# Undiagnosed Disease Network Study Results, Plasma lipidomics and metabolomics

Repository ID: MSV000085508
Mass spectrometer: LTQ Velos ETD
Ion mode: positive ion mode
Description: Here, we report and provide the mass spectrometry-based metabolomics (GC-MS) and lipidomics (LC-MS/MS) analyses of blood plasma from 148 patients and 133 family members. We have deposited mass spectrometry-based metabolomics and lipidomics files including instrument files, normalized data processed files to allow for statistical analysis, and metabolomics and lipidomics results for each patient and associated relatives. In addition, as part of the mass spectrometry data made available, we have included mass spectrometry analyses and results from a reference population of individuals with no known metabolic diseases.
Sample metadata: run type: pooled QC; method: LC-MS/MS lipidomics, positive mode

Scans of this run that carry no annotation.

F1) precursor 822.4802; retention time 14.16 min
{805.6505, 4}
{804.6300, 10}
{803.7332, 4}
{766.5284, 41}
{763.5394, 8}
{762.4731, 7}
{737.4011, 3}
{721.6124, 3}
{604.3337, 100}
{548.3852, 6}
{518.3939, 5}
{386.1231, 10}
{184.0712, 3}

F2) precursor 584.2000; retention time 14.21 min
{313.0946, 6}
{312.0988, 3}
{311.0976, 5}
{239.0759, 57}
{238.0799, 35}
{237.0792, 100}

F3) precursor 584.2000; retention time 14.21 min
{535.1258, 100}
{534.3142, 15}
{533.4393, 3}
{373.0451, 5}
{371.1604, 3}
{313.0529, 3}
{311.0856, 2}
{238.9914, 16}
{238.0161, 10}
{236.9994, 23}

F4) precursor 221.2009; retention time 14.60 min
{203.1328, 100}
{192.8861, 17}
{185.1824, 3}
{179.0563, 6}
{175.8298, 8}
{175.1284, 29}
{164.2064, 3}
{163.0909, 14}
{161.9194, 4}
{161.0734, 17}
{150.1546, 8}
{147.1404, 6}
{139.0307, 2}
{136.1283, 3}
{133.1770, 7}
{127.1529, 4}
{125.1070, 4}
{123.0892, 7}
{112.9474, 8}
{109.1355, 9}

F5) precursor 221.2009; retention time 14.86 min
{204.0436, 6}
{203.1172, 100}
{193.1888, 28}
{179.1043, 26}
{177.0144, 23}
{175.1727, 21}
{165.1954, 7}
{163.0783, 25}
{162.0840, 3}
{161.0835, 26}
{158.9880, 4}
{150.1835, 5}
{149.0289, 10}
{147.1667, 3}
{139.1472, 4}
{137.1069, 2}
{136.1815, 6}
{133.0269, 4}
{127.1061, 7}
{125.1320, 4}
{122.9170, 4}
{119.0389, 7}
{111.0993, 10}
{109.1464, 8}
{89.0854, 3}

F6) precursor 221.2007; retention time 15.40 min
{203.9961, 16}
{203.1256, 100}
{193.1552, 26}
{189.0351, 12}
{185.1587, 12}
{179.2072, 28}
{177.1432, 19}
{175.1930, 39}
{165.0931, 15}
{164.1330, 6}
{163.1168, 28}
{161.1421, 35}
{159.1281, 12}
{151.1460, 22}
{150.0125, 10}
{149.1604, 8}
{143.0757, 4}
{139.1065, 10}
{136.9843, 3}
{136.0796, 15}
{135.0454, 4}
{133.1043, 5}
{122.9845, 9}
{121.1519, 4}
{113.0734, 21}
{111.0799, 3}

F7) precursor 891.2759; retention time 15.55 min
{873.6532, 71}
{872.7375, 55}
{864.2789, 23}
{861.1114, 23}
{855.8149, 40}
{847.1052, 31}
{835.8529, 37}
{832.5074, 52}
{831.7134, 100}
{830.8270, 31}
{827.8629, 26}
{817.7497, 69}
{806.8425, 33}
{803.6029, 38}
{802.7230, 30}
{708.5886, 23}
{706.6682, 31}
{697.7667, 52}
{649.5970, 23}
{631.6223, 60}
{609.6940, 69}
{608.4360, 29}
{603.5969, 35}
{544.4625, 27}
{500.6512, 23}
{302.9690, 98}
{283.0809, 40}
{271.1466, 31}

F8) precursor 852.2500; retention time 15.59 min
{817.3210, 100}
{816.5585, 30}
{815.2337, 6}
{793.6487, 4}
{792.7478, 6}
{579.1704, 11}
{521.2794, 6}
{505.1887, 15}
{504.1213, 10}
{503.1184, 9}
{447.2810, 12}
{446.2542, 7}
{445.2457, 13}
{431.1464, 10}
{430.2333, 9}
{429.0670, 11}
{373.1531, 10}
{372.1989, 6}
{371.1950, 16}
{357.1082, 42}
{356.1975, 24}
{355.0840, 55}
{299.1586, 5}
{283.0327, 13}
{282.2167, 5}
{281.0702, 10}
{269.0598, 4}
{267.0934, 8}

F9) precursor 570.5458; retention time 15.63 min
{553.5294, 4}
{514.4089, 4}
{496.5524, 11}
{328.3296, 11}
{310.3482, 2}
{283.2381, 2}
{273.1149, 3}
{272.2646, 100}
{271.3063, 7}
{254.2678, 21}
{225.1590, 47}
{207.1350, 4}
{172.2003, 3}
{163.0848, 3}
{158.1327, 3}
{153.0359, 3}
{151.1193, 3}
{149.0800, 5}
{137.0170, 5}
{135.0318, 11}
{125.0115, 3}
{123.0238, 5}
{121.0112, 4}

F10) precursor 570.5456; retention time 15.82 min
{496.5877, 13}
{328.3383, 15}
{272.3206, 100}
{254.3106, 18}
{253.2201, 2}
{225.1756, 48}
{207.2665, 5}
{172.1583, 3}
{163.0867, 4}
{153.0444, 3}
{151.0739, 5}
{149.0581, 7}
{137.0936, 5}
{135.0591, 9}
{125.0288, 3}
{123.0789, 5}
{121.0442, 4}

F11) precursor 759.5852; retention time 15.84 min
{759.5934, 100}
{742.4355, 72}
{741.4216, 78}
{723.8527, 15}
{701.5032, 64}
{700.5648, 57}
{699.5712, 60}
{656.4520, 16}
{636.5396, 37}
{635.5156, 83}
{629.4758, 25}
{622.9041, 16}
{618.6566, 28}
{603.4664, 13}
{599.0685, 18}
{597.4433, 15}
{574.6489, 18}
{573.2695, 24}
{570.5744, 68}
{554.1848, 13}
{504.2391, 33}
{474.2753, 16}
{429.3638, 14}
{355.1847, 13}
{341.1579, 14}
{327.1131, 16}
{281.1305, 14}
{183.9509, 29}

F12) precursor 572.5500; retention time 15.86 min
{515.5307, 4}
{498.5041, 5}
{329.3127, 17}
{328.3118, 13}
{274.2719, 11}
{273.2922, 100}
{272.2844, 92}
{255.2808, 21}
{254.2881, 19}
{227.2218, 3}
{226.1674, 38}
{225.1805, 46}
{208.2242, 4}
{207.1772, 5}
{164.1039, 3}
{163.0760, 4}
{158.1157, 5}
{153.0434, 5}
{151.0619, 5}
{150.0318, 6}
{149.0209, 9}
{137.9978, 3}
{137.0932, 7}
{136.0122, 7}
{135.0373, 12}
{124.0346, 3}
{122.9931, 8}
{120.9920, 6}

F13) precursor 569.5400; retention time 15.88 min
{514.5756, 2}
{496.5697, 12}
{328.3305, 13}
{272.2971, 100}
{271.3309, 9}
{254.2880, 23}
{253.2552, 2}
{225.1848, 44}
{207.1540, 5}
{172.1299, 3}
{163.1561, 3}
{158.1364, 4}
{153.0817, 3}
{151.0813, 4}
{149.0909, 6}
{137.0554, 5}
{135.0204, 9}
{125.1047, 3}
{123.0367, 5}
{121.0423, 5}

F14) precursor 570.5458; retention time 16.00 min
{553.4651, 41}
{552.6276, 22}
{535.4142, 3}
{478.4424, 2}
{439.2873, 2}
{371.3262, 19}
{328.3434, 13}
{272.3009, 100}
{271.2887, 7}
{254.2699, 18}
{226.1972, 4}
{225.1904, 38}
{212.2223, 2}
{207.2613, 6}
{172.1871, 3}
{165.1987, 2}
{163.1690, 3}
{153.1470, 2}
{151.1417, 4}
{149.1497, 5}
{137.0544, 4}
{135.0663, 8}
{125.0895, 4}
{123.0994, 6}
{121.0457, 5}

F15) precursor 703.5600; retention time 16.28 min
{686.5858, 2}
{685.6754, 13}
{684.7968, 4}
{185.9872, 12}
{185.0132, 33}
{184.0388, 100}

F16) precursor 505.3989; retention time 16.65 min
{497.5389, 40}
{496.8908, 91}
{488.3920, 19}
{487.3614, 100}
{473.3906, 6}
{470.3359, 8}
{469.3742, 17}
{463.4974, 6}
{461.3018, 8}
{459.0490, 8}
{454.3777, 5}
{447.4181, 14}
{446.7921, 5}
{445.3668, 20}
{431.3037, 5}
{429.4793, 9}
{421.4193, 6}
{417.3691, 10}
{403.2044, 5}
{385.3595, 5}
{375.3972, 6}
{357.3580, 7}
{347.3967, 5}
{293.1848, 4}
{285.2217, 5}
{246.7940, 5}
{205.2120, 4}
{189.1717, 5}

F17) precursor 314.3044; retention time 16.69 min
{297.2468, 83}
{296.2738, 57}
{272.2155, 36}
{268.3101, 51}
{258.2440, 51}
{254.2370, 15}
{244.1900, 100}
{240.2668, 9}
{237.2432, 11}
{230.1900, 92}
{226.2053, 22}
{216.1585, 87}
{212.2390, 23}
{202.1373, 95}
{198.2415, 21}
{188.1532, 50}
{181.1244, 10}
{174.1205, 38}
{170.1901, 23}
{160.1296, 26}
{146.1196, 31}
{132.0666, 22}
{118.0450, 32}
{111.1065, 11}
{104.0394, 59}
{97.0376, 24}
{83.0705, 12}
{74.0407, 18}

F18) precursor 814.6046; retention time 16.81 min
{755.4594, 11}
{661.8432, 8}
{631.4680, 77}
{609.4908, 8}
{606.1179, 5}
{519.3132, 7}
{456.7398, 6}
{299.2336, 5}
{184.0733, 100}
{179.8942, 6}
{178.1874, 5}
{175.1226, 5}
{146.9821, 31}

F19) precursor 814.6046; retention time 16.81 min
{797.7711, 3}
{796.8073, 7}
{756.7434, 35}
{755.5558, 100}
{631.5990, 16}
{603.7754, 3}
{184.0730, 6}

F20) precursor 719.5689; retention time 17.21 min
{701.5853, 16}
{595.4785, 13}
{183.9806, 100}

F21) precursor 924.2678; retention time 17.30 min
{794.7957, 3}
{772.4521, 3}
{745.4726, 5}
{675.2277, 3}
{621.4894, 11}
{450.2792, 3}
{429.2880, 2}
{429.0878, 13}
{415.0373, 6}
{397.8156, 3}
{359.0282, 39}
{355.0699, 100}
{344.9695, 3}
{341.0173, 35}
{338.0097, 3}
{314.8180, 2}
{299.0616, 22}
{285.0093, 29}
{281.0508, 24}
{266.9971, 11}
{225.0434, 12}
{223.0643, 8}
{221.0837, 4}
{184.0727, 4}
{149.0453, 14}
{146.9825, 5}
{129.0591, 3}
{119.9326, 2}

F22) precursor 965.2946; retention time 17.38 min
{949.7397, 6}
{948.6853, 21}
{947.5499, 6}
{908.7397, 5}
{907.5897, 11}
{906.5563, 8}
{905.3707, 7}
{892.6596, 6}
{884.4239, 13}
{881.6674, 32}
{880.5839, 100}
{848.5532, 5}
{838.7078, 5}
{820.8526, 5}
{807.7259, 10}
{805.7079, 7}
{804.6211, 63}
{793.6558, 4}
{790.6005, 5}
{783.7739, 16}
{782.6790, 27}
{747.6334, 5}
{745.6782, 4}
{686.4677, 5}
{572.4304, 5}
{397.3340, 5}
{311.2615, 4}
{309.2185, 5}

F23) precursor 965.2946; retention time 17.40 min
{956.0272, 5}
{949.0296, 9}
{947.8351, 29}
{947.1221, 12}
{922.6715, 5}
{907.8806, 8}
{906.7767, 13}
{905.8112, 9}
{904.6322, 6}
{886.7109, 6}
{883.6730, 10}
{882.7479, 8}
{880.6330, 100}
{863.7354, 8}
{829.7171, 6}
{828.6623, 12}
{822.1824, 4}
{820.5071, 7}
{806.6367, 21}
{805.6876, 18}
{804.6542, 38}
{802.7606, 7}
{783.5884, 5}
{782.7648, 34}
{627.4716, 5}
{609.8784, 5}
{591.4441, 5}
{503.3075, 5}

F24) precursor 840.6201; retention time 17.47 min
{840.6242, 41}
{823.5704, 12}
{822.6766, 14}
{813.8714, 4}
{808.5140, 5}
{805.5815, 5}
{804.7063, 16}
{783.4280, 5}
{782.6557, 53}
{781.5298, 100}
{780.7010, 23}
{778.7091, 5}
{755.5861, 29}
{739.5797, 6}
{736.6852, 4}
{657.5545, 26}
{655.5901, 18}
{629.6501, 8}
{599.6600, 12}
{575.4656, 8}
{560.3157, 8}
{558.4231, 5}
{556.3388, 8}
{502.3702, 7}
{500.5179, 4}
{238.0017, 5}
{227.1629, 9}
{184.0676, 8}

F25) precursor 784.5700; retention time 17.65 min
{725.4806, 14}
{185.9898, 10}
{184.9917, 28}
{184.0123, 100}

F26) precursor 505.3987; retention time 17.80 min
{497.0109, 100}
{488.2245, 22}
{487.4297, 71}
{470.3105, 9}
{469.5605, 9}
{463.2383, 13}
{461.4843, 8}
{459.3953, 4}
{449.1372, 8}
{447.3668, 14}
{446.2602, 8}
{445.3506, 15}
{443.4362, 4}
{433.4818, 9}
{429.2714, 4}
{428.1169, 4}
{417.3076, 8}
{415.4425, 6}
{410.8389, 6}
{385.1425, 4}
{365.2926, 4}
{363.2609, 6}
{347.2018, 5}
{281.1743, 5}
{253.1811, 5}
{248.2976, 4}
{239.2569, 4}
{209.0164, 4}

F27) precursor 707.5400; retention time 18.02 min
{689.7104, 2}
{688.6070, 3}
{186.9985, 3}
{186.0016, 13}
{184.9920, 21}
{184.0300, 100}

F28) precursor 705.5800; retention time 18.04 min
{186.0774, 11}
{185.0768, 26}
{184.0732, 100}
{124.9997, 4}

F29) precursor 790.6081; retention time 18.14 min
{773.6748, 3}
{732.6631, 20}
{731.7022, 4}
{649.5498, 6}
{628.6534, 6}
{612.6326, 3}
{610.6625, 20}
{526.3938, 5}
{524.4339, 3}
{504.5087, 2}
{264.2582, 2}
{262.1977, 7}
{184.0410, 100}

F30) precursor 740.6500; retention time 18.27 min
{722.7568, 3}
{721.7434, 12}
{185.0076, 19}
{184.0437, 100}

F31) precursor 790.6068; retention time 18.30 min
{773.5717, 3}
{732.6341, 14}
{731.4972, 7}
{662.7599, 2}
{649.5672, 10}
{610.6158, 4}
{605.6378, 4}
{526.3484, 5}
{524.3243, 10}
{506.3563, 3}
{183.9644, 100}

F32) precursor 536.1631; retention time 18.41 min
{503.1076, 4}
{415.0369, 60}
{359.0286, 16}
{355.0697, 3}
{344.9766, 22}
{341.0179, 15}
{326.9659, 11}
{299.0618, 93}
{281.0512, 100}
{239.0950, 6}
{225.0431, 4}
{223.0638, 12}
{221.0845, 14}
{167.0555, 10}
{149.0449, 58}
{147.0658, 9}

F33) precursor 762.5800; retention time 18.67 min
{187.0811, 9}
{186.0775, 41}
{185.0768, 40}
{184.0733, 100}
{124.9996, 4}

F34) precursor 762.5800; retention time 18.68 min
{187.0400, 7}
{186.0377, 36}
{185.0295, 46}
{184.0440, 100}

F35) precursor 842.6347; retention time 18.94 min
{783.4949, 6}
{759.7407, 2}
{659.4999, 50}
{637.5196, 7}
{587.9351, 2}
{513.2321, 3}
{502.3478, 3}
{270.0892, 3}
{221.8630, 2}
{184.0732, 100}
{146.9816, 16}
{124.9991, 4}

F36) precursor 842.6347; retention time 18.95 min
{784.6481, 100}
{783.5406, 68}
{659.5524, 11}
{184.0942, 5}

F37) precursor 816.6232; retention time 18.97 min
{799.7522, 2}
{758.6143, 20}
{757.6663, 5}
{675.6362, 9}
{674.7766, 7}
{550.3754, 17}
{506.4203, 4}
{504.4344, 4}
{184.0381, 100}

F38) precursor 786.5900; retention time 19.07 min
{186.0042, 10}
{184.9989, 28}
{184.0217, 100}

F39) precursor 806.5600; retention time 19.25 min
{806.5665, 33}
{747.4929, 57}
{623.5010, 100}
{601.5190, 25}
{491.2536, 3}
{184.0732, 4}
{146.9818, 43}

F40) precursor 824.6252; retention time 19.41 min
{765.4657, 8}
{641.5643, 4}
{557.0759, 2}
{336.9863, 2}
{280.8833, 2}
{203.8382, 2}
{198.0889, 17}
{186.0784, 7}
{185.0768, 20}
{184.0733, 100}
{164.9535, 5}
{162.9557, 9}

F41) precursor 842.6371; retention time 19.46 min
{824.9194, 3}
{784.6979, 100}
{783.6599, 34}
{782.6274, 3}
{775.9487, 2}
{767.7197, 2}
{701.5411, 3}
{657.7319, 2}
{184.0792, 15}

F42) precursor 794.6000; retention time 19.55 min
{735.5402, 53}
{611.5742, 9}
{528.3903, 5}
{527.3970, 6}
{526.3881, 3}
{186.0283, 9}
{185.0141, 24}
{184.0444, 100}

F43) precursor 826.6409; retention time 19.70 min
{820.4293, 4}
{809.6360, 12}
{808.7804, 14}
{797.6720, 6}
{784.5359, 3}
{781.6274, 3}
{774.0431, 4}
{770.6354, 3}
{768.5368, 61}
{767.6413, 100}
{766.8076, 8}
{764.8285, 4}
{669.7557, 4}
{665.7377, 4}
{644.4324, 5}
{643.4967, 13}
{634.4344, 4}
{607.3493, 5}
{570.6490, 3}
{559.5654, 3}
{528.3931, 3}
{474.3818, 3}
{464.3807, 7}
{463.2872, 3}
{462.2596, 11}
{297.2177, 3}
{185.9523, 5}
{184.0359, 30}

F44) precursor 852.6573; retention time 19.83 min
{843.8672, 3}
{835.5648, 4}
{834.7806, 25}
{833.8365, 7}
{819.8511, 4}
{817.4917, 3}
{816.7200, 3}
{794.7814, 48}
{793.5706, 100}
{792.7180, 34}
{791.7674, 7}
{756.5930, 7}
{735.6969, 22}
{669.8168, 16}
{668.7497, 4}
{629.6900, 7}
{628.3994, 6}
{600.3497, 4}
{589.6729, 4}
{586.4212, 3}
{550.4815, 6}
{536.2032, 4}
{516.6089, 3}
{418.3729, 9}
{337.3141, 3}
{302.2103, 7}
{279.0658, 13}
{184.0945, 5}

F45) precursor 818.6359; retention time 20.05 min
{760.6010, 100}
{759.5765, 35}
{758.5049, 5}
{183.9512, 26}

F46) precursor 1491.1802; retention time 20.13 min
{944.6864, 42}
{943.7347, 100}
{775.7010, 3}
{774.6877, 9}
{761.6581, 29}
{760.7085, 85}
{745.7047, 4}
{732.6925, 20}
{731.7119, 57}
{713.6766, 2}

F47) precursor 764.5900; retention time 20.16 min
{187.0812, 10}
{186.0777, 44}
{185.0770, 43}
{184.0735, 100}
{124.9999, 4}

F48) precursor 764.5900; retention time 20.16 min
{187.9897, 2}
{186.9874, 12}
{185.9768, 53}
{184.9891, 51}
{184.0019, 100}

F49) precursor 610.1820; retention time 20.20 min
{418.9955, 6}
{415.0368, 11}
{400.9846, 17}
{355.0701, 100}
{344.9767, 5}
{326.9658, 3}
{299.0618, 18}
{285.0097, 33}
{281.0512, 20}
{266.9991, 9}
{239.0951, 13}
{225.0431, 3}
{221.0844, 32}
{167.0553, 3}
{149.0449, 19}
{147.0658, 3}

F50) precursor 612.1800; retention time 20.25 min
{595.2476, 4}
{579.1183, 9}
{373.0816, 5}
{371.0908, 3}
{357.0867, 100}
{356.0835, 38}
{355.0691, 61}
{283.0660, 4}
{281.0533, 4}
{269.0213, 2}
{266.9677, 2}
{223.0614, 3}
{221.0314, 5}

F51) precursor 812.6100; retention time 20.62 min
{753.7964, 12}
{752.6921, 5}
{550.4601, 6}
{530.5244, 3}
{184.9779, 13}
{183.9955, 100}
